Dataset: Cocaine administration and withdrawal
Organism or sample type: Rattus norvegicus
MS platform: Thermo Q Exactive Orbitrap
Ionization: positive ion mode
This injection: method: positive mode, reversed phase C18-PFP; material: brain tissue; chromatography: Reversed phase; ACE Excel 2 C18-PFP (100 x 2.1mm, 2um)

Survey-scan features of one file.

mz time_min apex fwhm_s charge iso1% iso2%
154.7 0.51 1.2e5 3 - - -
146.3 0.52 7.2e5 4 - - -
149.1 0.55 1.3e5 4 - - -
123.0 0.55 5.6e6 4 1 14 14
150.9 0.55 3.1e6 4 1 18 19
136.9 0.55 2.5e6 4 1 18 -
164.8 0.55 1.5e6 4 - - -
105.1 0.55 8.4e5 4 1 14 -
138.9 0.55 7.6e5 4 1 5 -
119.1 0.55 6.9e5 4 1 16 28
232.8 0.55 4.6e5 4 - - -
178.9 0.55 4.6e5 3 - - -
166.1 0.55 4.0e5 4 - - -
220.9 0.55 3.0e5 4 1 19 -
219.9 0.55 2.8e5 4 - - -
180.9 0.55 2.3e5 4 - - -
233.9 0.55 2.2e5 4 - - -
89.3 0.55 2.2e5 3 - - -
234.8 0.55 2.2e5 4 1 27 -
246.8 0.55 1.8e5 4 - - -
180.1 0.55 1.7e5 4 - - -
135.1 0.55 1.1e5 4 - - -
218.8 0.56 9.1e5 4 - - -
166.9 0.56 5.8e5 4 - - -
103.3 0.56 4.8e5 3 - - -
133.0 0.56 4.2e5 4 - - -
163.0 0.57 1.3e5 4 - - -
147.2 0.58 2.6e6 2 1 8 -
258.9 0.62 2.5e5 3 - - -
274.9 0.62 2.4e5 2 - - -
326.8 0.62 1.9e5 3 - - -
358.9 0.62 1.4e5 2 - - -
243.0 0.62 1.3e5 3 - - -
578.7 0.62 1.3e5 3 1 46 -
478.7 0.62 1.3e5 3 1 19 -
168.9 0.63 7.5e5 3 - - -
191.0 0.63 6.1e5 3 - - -
107.1 0.63 5.1e5 3 - - -
207.0 0.63 2.7e5 3 1 23 20
342.8 0.63 2.2e5 2 - - -
290.9 0.63 1.7e5 2 - - -
494.7 0.63 1.6e5 3 - - -
410.7 0.63 1.5e5 3 - - -
562.6 0.63 1.4e5 2 - - -
426.7 0.63 1.3e5 2 1 17 -
510.8 0.63 1.3e5 2 1 21 -
630.6 0.63 1.3e5 2 1 46 -
546.7 0.63 1.1e5 2 - - -
213.2 0.63 4.7e5 2 - - -
194.1 0.63 1.8e5 2 - - -
197.2 0.64 2.7e5 1 - - -
128.2 0.64 2.6e5 1 - - -
246.3 0.64 1.6e5 1 1 26 -
349.0 0.64 1.5e5 1 - - -
280.9 0.64 1.2e5 2 - - -
175.2 0.65 1.1e7 1 1 8 1
104.2 0.65 1.9e6 3 1 7 -
156.2 0.65 1.4e6 2 1 7 -
222.1 0.65 6.7e5 1 1 10 -
170.2 0.65 6.0e5 1 1 16 -
206.1 0.65 3.3e5 1 - - -
358.2 0.65 3.2e5 1 - - -
164.1 0.65 2.4e5 1 - - -
123.8 0.65 2.1e5 1 - - -
106.2 0.65 1.0e6 1 - - -
133.2 0.65 7.2e5 1 1 18 -
142.1 0.65 5.4e5 1 - - -
324.9 0.65 4.0e5 1 - - -
189.2 0.65 2.0e5 5 - - -
523.8 0.65 1.5e5 1 1 24 -
184.1 0.66 9.7e6 2 1 7 1
90.1 0.66 8.6e6 2 1 4 1
367.1 0.66 1.2e6 1 1 13 -
216.1 0.66 6.5e5 3 1 8 -
329.8 0.66 3.9e5 1 1 21 -
398.9 0.66 2.9e5 1 1 12 -
126.2 0.66 2.9e5 1 - - -
441.1 0.66 2.3e5 2 1 16 -
308.9 0.66 2.2e5 1 - - -
215.0 0.66 1.6e5 1 - - -
339.0 0.66 1.5e5 1 - - -
147.1 0.66 6.7e6 2 - - -
162.2 0.67 7.1e6 2 1 9 -
120.2 0.67 1.1e6 2 - - -
132.2 0.67 5.2e5 2 - - -
265.1 0.67 2.1e5 1 - - -
277.1 0.67 1.9e5 2 - - -
148.1 0.68 7.2e6 2 1 6 2
258.1 0.68 6.3e6 2 1 10 -
198.1 0.68 1.2e6 2 1 8 3
327.7 0.68 2.4e5 2 1 28 -
207.8 0.68 2.3e5 1 - - -
357.0 0.69 1.9e5 3 - - -
166.1 0.70 3.2e6 2 1 7 6
121.2 0.70 1.0e6 2 1 4 -
169.2 0.70 5.5e5 2 - - -
248.1 0.70 2.4e5 2 1 12 -
349.9 0.70 2.3e5 2 1 24 -
202.0 0.70 1.9e5 3 - - -
241.0 0.70 1.7e5 2 1 14 9
